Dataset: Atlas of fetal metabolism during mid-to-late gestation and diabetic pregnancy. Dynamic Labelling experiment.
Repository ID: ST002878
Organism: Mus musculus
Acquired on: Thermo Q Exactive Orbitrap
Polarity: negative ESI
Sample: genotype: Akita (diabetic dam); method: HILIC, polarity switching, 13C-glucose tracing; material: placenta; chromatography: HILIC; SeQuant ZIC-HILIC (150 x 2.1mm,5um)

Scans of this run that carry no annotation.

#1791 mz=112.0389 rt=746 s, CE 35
mz_values <- c(68.9943, 76.9687, 85.0277, 94.9790, 95.9699)
intensity_values <- c(1000, 117, 84, 208, 68)

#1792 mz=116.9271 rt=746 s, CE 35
mz_values <- c(60.9916, 73.0280, 90.0081, 99.9243, 100.9243, 116.9270)
intensity_values <- c(8, 22, 6, 218, 8, 1000)

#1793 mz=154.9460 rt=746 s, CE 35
mz_values <- c(76.9688, 136.9353, 154.9460)
intensity_values <- c(9, 6, 1000)

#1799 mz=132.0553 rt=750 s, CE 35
mz_values <- c(64.0175, 65.0131, 65.9971, 71.0123, 91.0286, 106.0396, 107.0235, 115.0021, 115.9192, 116.9192)
intensity_values <- c(34, 112, 39, 132, 135, 132, 94, 346, 1000, 53)

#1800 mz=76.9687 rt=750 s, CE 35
mz_values <- c(59.9658, 76.9686)
intensity_values <- c(8, 1000)

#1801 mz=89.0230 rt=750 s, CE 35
mz_values <- c(57.0193, 67.0738, 89.0229)
intensity_values <- c(33, 34, 1000)

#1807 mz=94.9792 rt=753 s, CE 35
mz_values <- c(76.9686, 94.9792)
intensity_values <- c(1000, 445)

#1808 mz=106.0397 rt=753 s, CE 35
mz_values <- c(64.0178, 65.0130, 74.9316, 78.0333, 106.0396)
intensity_values <- c(84, 182, 7, 8, 1000)

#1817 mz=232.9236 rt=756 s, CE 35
mz_values <- c(214.9121, 232.9235)
intensity_values <- c(1000, 573)

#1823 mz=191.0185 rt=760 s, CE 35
mz_values <- c(55.9894, 60.0183, 85.0279, 87.0072, 108.0552, 111.0072, 129.0176, 191.0182)
intensity_values <- c(33, 29, 322, 622, 45, 1000, 83, 100)

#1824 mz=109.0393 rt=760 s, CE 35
mz_values <- c(67.0175, 68.0127, 83.0124, 83.0491, 87.0604, 88.8902, 104.8710)
intensity_values <- c(1000, 673, 581, 377, 491, 380, 453)

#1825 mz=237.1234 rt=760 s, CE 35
mz_values <- c(58.8888, 78.9575, 90.0239, 129.9245, 180.9270, 193.1330, 218.9106, 237.1236)
intensity_values <- c(15, 32, 15, 16, 18, 165, 22, 1000)

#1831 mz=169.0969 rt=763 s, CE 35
mz_values <- c(61.8844, 71.0124, 125.0956, 125.1059, 154.1823, 169.0969)
intensity_values <- c(24, 50, 96, 34, 33, 1000)

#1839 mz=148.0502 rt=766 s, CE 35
mz_values <- c(63.9760, 106.0396, 108.0553, 122.0345)
intensity_values <- c(263, 1000, 470, 583)

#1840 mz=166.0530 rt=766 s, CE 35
mz_values <- c(68.9942, 79.9558, 80.9637, 166.0529)
intensity_values <- c(12, 377, 31, 1000)

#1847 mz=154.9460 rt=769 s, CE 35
mz_values <- c(76.9687, 136.9351, 154.9460)
intensity_values <- c(8, 7, 1000)

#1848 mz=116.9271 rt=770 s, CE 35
mz_values <- c(60.9916, 73.0280, 90.0082, 94.9914, 99.9243, 100.9244, 116.9270)
intensity_values <- c(8, 30, 8, 6, 239, 7, 1000)

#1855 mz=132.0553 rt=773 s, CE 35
mz_values <- c(65.0129, 71.0122, 91.0284, 92.0237, 92.0319, 106.0394, 107.0233, 115.0021, 115.9192, 116.9194)
intensity_values <- c(163, 96, 125, 61, 59, 145, 62, 264, 1000, 86)

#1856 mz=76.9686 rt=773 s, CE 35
mz_values <- c(58.9704, 59.9658, 76.9686)
intensity_values <- c(5, 8, 1000)

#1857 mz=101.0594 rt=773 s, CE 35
mz_values <- c(52.8979, 56.9944, 60.9917, 73.0278, 101.0593)
intensity_values <- c(9, 69, 62, 10, 1000)

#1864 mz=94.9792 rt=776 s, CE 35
mz_values <- c(76.9685, 94.9791)
intensity_values <- c(1000, 404)

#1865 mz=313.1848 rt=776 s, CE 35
mz_values <- c(145.0966)
intensity_values <- c(1000)

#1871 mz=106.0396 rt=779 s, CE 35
mz_values <- c(64.0178, 65.0131, 65.9969, 79.0285, 106.0395)
intensity_values <- c(85, 188, 9, 14, 1000)

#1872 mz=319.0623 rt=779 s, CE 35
mz_values <- c(145.0966, 154.9458, 172.9566)
intensity_values <- c(1000, 214, 165)

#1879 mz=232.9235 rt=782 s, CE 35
mz_values <- c(196.9017, 214.9119, 232.9234)
intensity_values <- c(22, 1000, 630)

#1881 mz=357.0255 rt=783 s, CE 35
mz_values <- c(113.1129, 145.0968, 166.0529, 171.9588, 181.0575, 188.9379, 206.9484, 287.0223, 327.0154, 338.8548)
intensity_values <- c(64, 1000, 69, 96, 125, 477, 501, 209, 304, 87)

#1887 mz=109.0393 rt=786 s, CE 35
mz_values <- c(68.0126, 81.0332, 83.0123, 83.0488)
intensity_values <- c(1000, 313, 456, 441)

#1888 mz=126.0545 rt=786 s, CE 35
mz_values <- c(58.9924, 68.9941, 77.0695, 79.9558, 82.0283, 85.0280, 115.9719)
intensity_values <- c(1000, 845, 117, 293, 150, 234, 120)

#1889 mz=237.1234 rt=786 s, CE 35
mz_values <- c(67.0430, 193.1333, 237.1236)
intensity_values <- c(13, 157, 1000)

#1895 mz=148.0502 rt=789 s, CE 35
mz_values <- c(61.0708, 65.0131, 81.0444, 106.0396, 121.0275)
intensity_values <- c(282, 599, 545, 1000, 386)

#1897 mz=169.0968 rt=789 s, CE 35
mz_values <- c(54.9442, 71.0123, 116.9995, 125.0955, 169.0969)
intensity_values <- c(33, 67, 30, 82, 1000)

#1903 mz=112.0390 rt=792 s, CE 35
mz_values <- c(68.9943, 72.0074, 76.9685, 85.0281, 94.9789)
intensity_values <- c(1000, 106, 143, 125, 178)

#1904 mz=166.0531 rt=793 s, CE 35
mz_values <- c(68.9943, 79.9558, 80.9637, 166.0529)
intensity_values <- c(17, 393, 34, 1000)

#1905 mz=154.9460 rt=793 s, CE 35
mz_values <- c(76.9687, 154.9460)
intensity_values <- c(7, 1000)

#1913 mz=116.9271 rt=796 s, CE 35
mz_values <- c(60.9916, 73.0280, 90.0082, 94.9916, 99.9243, 100.9243, 116.9270)
intensity_values <- c(10, 40, 8, 6, 217, 10, 1000)

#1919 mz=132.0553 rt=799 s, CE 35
mz_values <- c(65.0130, 71.0124, 82.0393, 89.0226, 91.0286, 106.0395, 107.0234, 115.0021, 115.9191, 116.9192)
intensity_values <- c(137, 51, 56, 44, 167, 156, 59, 140, 1000, 101)

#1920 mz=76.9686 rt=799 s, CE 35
mz_values <- c(59.9657, 76.9685)
intensity_values <- c(9, 1000)

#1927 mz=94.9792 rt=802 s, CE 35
mz_values <- c(76.9685, 94.9791)
intensity_values <- c(1000, 429)

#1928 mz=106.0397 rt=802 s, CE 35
mz_values <- c(58.0223, 61.0630, 64.0178, 65.0131, 79.0289, 106.0396)
intensity_values <- c(6, 7, 107, 209, 10, 1000)

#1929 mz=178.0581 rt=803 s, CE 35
mz_values <- c(56.9943, 57.0033, 137.0444, 140.9764)
intensity_values <- c(929, 683, 806, 1000)

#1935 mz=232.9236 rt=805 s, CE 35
mz_values <- c(214.9120, 232.9235)
intensity_values <- c(1000, 595)

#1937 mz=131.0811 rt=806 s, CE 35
mz_values <- c(65.0130, 67.0289, 67.0319, 77.0126, 81.0442, 87.0439, 89.0129, 91.0286, 105.0442, 131.0811)
intensity_values <- c(31, 47, 11, 9, 15, 46, 57, 81, 33, 1000)

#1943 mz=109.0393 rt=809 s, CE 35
mz_values <- c(55.6346, 68.0127, 77.7790, 84.5783)
intensity_values <- c(323, 1000, 438, 398)

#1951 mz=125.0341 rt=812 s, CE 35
mz_values <- c(65.9969, 67.0288, 79.9554, 94.9794, 120.0837, 125.0341)
intensity_values <- c(285, 202, 146, 207, 161, 1000)

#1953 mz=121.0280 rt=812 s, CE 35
mz_values <- c(66.0332, 66.0722, 79.9558, 93.0332, 94.0283, 94.9916, 118.0075, 121.0280)
intensity_values <- c(23, 22, 41, 126, 44, 1000, 32, 558)

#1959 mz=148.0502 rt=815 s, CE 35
mz_values <- c(72.9055, 81.0444, 85.9779, 106.0397, 108.0552, 121.0284, 122.0344)
intensity_values <- c(252, 354, 288, 1000, 310, 535, 368)

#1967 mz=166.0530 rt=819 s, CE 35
mz_values <- c(68.9943, 79.9558, 80.9637, 166.0529)
intensity_values <- c(13, 392, 32, 1000)

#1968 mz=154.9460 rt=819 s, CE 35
mz_values <- c(76.9688, 136.9349, 154.9461)
intensity_values <- c(9, 7, 1000)

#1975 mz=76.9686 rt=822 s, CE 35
mz_values <- c(59.9657, 76.9685)
intensity_values <- c(7, 1000)

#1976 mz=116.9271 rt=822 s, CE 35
mz_values <- c(60.9918, 73.0280, 90.0081, 94.9916, 99.9243, 100.9242, 116.9270)
intensity_values <- c(19, 61, 9, 6, 213, 8, 1000)

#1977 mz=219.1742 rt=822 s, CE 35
mz_values <- c(219.1152, 219.1743)
intensity_values <- c(11, 1000)

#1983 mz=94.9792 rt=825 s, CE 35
mz_values <- c(76.9685, 94.9791)
intensity_values <- c(1000, 414)

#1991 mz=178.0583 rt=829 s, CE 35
mz_values <- c(58.0677, 70.9230, 71.9641, 87.0075, 122.9661, 140.9770, 161.0444)
intensity_values <- c(360, 483, 416, 1000, 596, 934, 686)

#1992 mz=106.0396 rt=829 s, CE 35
mz_values <- c(64.0178, 65.0130, 65.9972, 106.0395)
intensity_values <- c(100, 203, 7, 1000)

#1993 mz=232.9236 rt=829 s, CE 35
mz_values <- c(214.9118, 232.9233)
intensity_values <- c(1000, 617)

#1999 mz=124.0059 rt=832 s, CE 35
mz_values <- c(79.9559, 81.0441, 82.0285, 82.0394, 124.0059)
intensity_values <- c(400, 48, 76, 164, 1000)

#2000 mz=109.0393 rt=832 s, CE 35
mz_values <- c(61.9065, 62.9089, 68.0125, 83.0245)
intensity_values <- c(332, 416, 1000, 372)

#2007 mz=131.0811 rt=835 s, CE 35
mz_values <- c(65.0130, 67.0287, 81.0443, 85.0643, 87.0436, 89.0129, 91.0287, 105.0444, 114.0173, 131.0810)
intensity_values <- c(65, 131, 35, 25, 64, 126, 273, 74, 23, 1000)

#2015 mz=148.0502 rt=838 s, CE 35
mz_values <- c(51.9038, 65.0129, 79.9558, 106.0396, 108.0552, 116.9382, 121.0277, 130.9934, 137.0635, 139.9278)
intensity_values <- c(291, 520, 430, 820, 557, 410, 1000, 351, 331, 389)

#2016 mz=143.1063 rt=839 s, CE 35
mz_values <- c(78.9987, 89.0131, 99.0437, 99.0797, 99.9244, 101.0707, 116.0237, 143.1062)
intensity_values <- c(34, 28, 42, 31, 44, 37, 33, 1000)

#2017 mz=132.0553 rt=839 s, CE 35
mz_values <- c(65.0129, 67.0286, 71.0124, 80.9636, 91.0287, 92.0240, 106.0396, 115.0018, 115.9191, 116.9193)
intensity_values <- c(275, 79, 124, 116, 177, 95, 186, 239, 1000, 85)

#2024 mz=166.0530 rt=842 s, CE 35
mz_values <- c(68.9942, 79.9558, 80.9637, 166.0529)
intensity_values <- c(13, 375, 35, 1000)

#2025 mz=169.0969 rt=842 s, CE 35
mz_values <- c(71.0124, 75.9106, 125.0959, 169.0970)
intensity_values <- c(80, 40, 80, 1000)

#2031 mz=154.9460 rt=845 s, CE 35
mz_values <- c(76.9680, 136.9354, 136.9477, 154.9458)
intensity_values <- c(11, 8, 6, 1000)

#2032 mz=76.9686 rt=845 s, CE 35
mz_values <- c(58.9703, 59.9658, 76.9685)
intensity_values <- c(8, 8, 1000)

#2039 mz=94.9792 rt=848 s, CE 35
mz_values <- c(76.9685, 94.9791)
intensity_values <- c(1000, 440)

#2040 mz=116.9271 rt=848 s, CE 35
mz_values <- c(60.9916, 73.0280, 90.0082, 94.9914, 99.0072, 99.9243, 100.9244, 116.9270)
intensity_values <- c(13, 60, 16, 11, 8, 229, 8, 1000)

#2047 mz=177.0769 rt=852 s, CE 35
mz_values <- c(56.9942, 64.0048, 101.9447, 122.9659, 130.1452, 140.9761, 161.0442)
intensity_values <- c(403, 413, 429, 683, 467, 791, 1000)

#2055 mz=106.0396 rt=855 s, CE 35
mz_values <- c(64.0178, 65.0130, 65.9970, 79.0287, 106.0395)
intensity_values <- c(74, 198, 11, 16, 1000)

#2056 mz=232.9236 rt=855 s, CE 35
mz_values <- c(214.9117, 232.9233)
intensity_values <- c(1000, 678)

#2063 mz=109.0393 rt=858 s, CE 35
mz_values <- c(56.6230, 58.3590, 68.0127, 81.0330, 81.4787, 83.0488, 88.4996, 104.3369)
intensity_values <- c(385, 305, 1000, 368, 338, 502, 327, 334)

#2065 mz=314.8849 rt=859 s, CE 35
mz_values <- c(140.9179, 169.0969, 192.0736, 219.0616, 245.7341, 274.8926, 296.8744, 314.8851)
intensity_values <- c(29, 34, 37, 36, 32, 120, 924, 1000)

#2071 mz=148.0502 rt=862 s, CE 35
mz_values <- c(65.0131, 65.9970, 67.0286, 79.9559, 81.0442, 81.8712, 106.0395, 121.0281, 121.0502, 122.0346)
intensity_values <- c(333, 396, 304, 266, 347, 271, 1000, 425, 349, 674)

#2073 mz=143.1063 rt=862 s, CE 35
mz_values <- c(55.0168, 57.9599, 69.0335, 99.0438, 99.0807, 99.9238, 101.0704, 143.1062)
intensity_values <- c(24, 29, 22, 80, 33, 45, 34, 1000)

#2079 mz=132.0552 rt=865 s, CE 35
mz_values <- c(65.0130, 71.0123, 80.9635, 91.0288, 92.0240, 92.0319, 106.0397, 107.0234, 115.0022, 115.9192)
intensity_values <- c(176, 74, 59, 154, 54, 62, 176, 81, 159, 1000)

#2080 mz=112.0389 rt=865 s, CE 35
mz_values <- c(50.0013, 68.9942, 72.0076, 76.9685, 85.0276, 94.9792, 108.1021)
intensity_values <- c(45, 1000, 79, 113, 77, 207, 59)

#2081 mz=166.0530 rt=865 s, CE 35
mz_values <- c(68.9941, 79.9558, 80.9637, 166.0529)
intensity_values <- c(13, 369, 31, 1000)

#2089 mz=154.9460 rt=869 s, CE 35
mz_values <- c(76.9687, 136.9352, 154.9459)
intensity_values <- c(9, 6, 1000)

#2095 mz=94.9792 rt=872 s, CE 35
mz_values <- c(76.9686, 94.9792)
intensity_values <- c(1000, 435)

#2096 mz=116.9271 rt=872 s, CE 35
mz_values <- c(60.9915, 73.0280, 90.0081, 94.9912, 99.0072, 99.9243, 100.9244, 116.9270)
intensity_values <- c(14, 59, 12, 13, 7, 230, 10, 1000)

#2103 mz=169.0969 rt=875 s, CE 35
mz_values <- c(71.0123, 77.0920, 125.0957, 128.0698, 142.0400, 169.0969)
intensity_values <- c(62, 33, 127, 27, 61, 1000)

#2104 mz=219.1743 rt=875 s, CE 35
mz_values <- c(78.9576, 219.1742)
intensity_values <- c(13, 1000)

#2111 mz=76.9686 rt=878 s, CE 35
mz_values <- c(58.9705, 59.9658, 76.9685)
intensity_values <- c(6, 8, 1000)

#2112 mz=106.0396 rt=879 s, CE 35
mz_values <- c(64.0178, 65.0130, 65.9969, 79.0285, 106.0395)
intensity_values <- c(93, 205, 11, 12, 1000)

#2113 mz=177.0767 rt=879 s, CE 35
mz_values <- c(51.9141, 56.9945, 87.0075, 93.0524, 122.9660, 140.9771, 156.9199)
intensity_values <- c(473, 815, 477, 583, 1000, 826, 772)

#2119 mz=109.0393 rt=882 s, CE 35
mz_values <- c(55.0175, 56.9144, 68.0126, 102.5866)
intensity_values <- c(251, 218, 1000, 246)

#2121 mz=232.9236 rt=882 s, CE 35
mz_values <- c(214.9114, 232.9233)
intensity_values <- c(1000, 659)

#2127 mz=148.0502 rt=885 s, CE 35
mz_values <- c(59.9308, 63.9935, 65.0132, 67.0288, 77.0678, 106.0396, 121.0279, 122.0349)
intensity_values <- c(314, 359, 565, 369, 333, 1000, 557, 447)

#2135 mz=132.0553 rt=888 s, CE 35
mz_values <- c(65.0131, 71.0124, 80.9637, 91.0286, 92.0242, 106.0394, 107.0236, 115.0021, 115.9191, 116.9193)
intensity_values <- c(264, 72, 83, 248, 78, 172, 92, 183, 1000, 90)

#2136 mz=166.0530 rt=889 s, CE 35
mz_values <- c(68.9942, 79.9558, 80.9637, 166.0528)
intensity_values <- c(13, 388, 29, 1000)

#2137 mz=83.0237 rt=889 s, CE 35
mz_values <- c(65.0133, 83.0236)
intensity_values <- c(12, 1000)

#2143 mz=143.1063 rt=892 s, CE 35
mz_values <- c(78.0196, 78.9983, 99.0435, 116.0238, 125.0506, 125.0594, 128.1194, 143.1062)
intensity_values <- c(20, 21, 37, 58, 21, 48, 22, 1000)

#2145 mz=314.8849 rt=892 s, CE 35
mz_values <- c(113.9811, 171.0367, 177.9352, 274.8920, 296.8741, 296.9063, 314.8847)
intensity_values <- c(27, 27, 32, 120, 965, 61, 1000)

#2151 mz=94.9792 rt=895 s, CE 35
mz_values <- c(76.9685, 94.9791)
intensity_values <- c(1000, 449)

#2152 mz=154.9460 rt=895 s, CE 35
mz_values <- c(76.9682, 136.9354, 136.9476, 154.9458)
intensity_values <- c(12, 6, 6, 1000)

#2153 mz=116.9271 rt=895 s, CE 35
mz_values <- c(60.9916, 73.0280, 76.9686, 90.0082, 94.9916, 99.0072, 99.9243, 100.9242, 116.9270)
intensity_values <- c(14, 64, 5, 19, 18, 8, 212, 7, 1000)

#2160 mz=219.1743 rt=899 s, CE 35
mz_values <- c(77.1017, 78.9577, 219.1743)
intensity_values <- c(7, 10, 1000)

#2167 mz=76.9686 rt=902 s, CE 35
mz_values <- c(58.9705, 59.9658, 76.9686)
intensity_values <- c(9, 5, 1000)

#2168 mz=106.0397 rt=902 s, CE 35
mz_values <- c(64.0178, 65.0131, 65.9970, 73.0838, 79.0284, 106.0396)
intensity_values <- c(90, 195, 9, 6, 15, 1000)

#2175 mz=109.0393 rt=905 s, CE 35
mz_values <- c(68.0126, 84.8814, 100.0254, 100.9865)
intensity_values <- c(1000, 376, 330, 299)
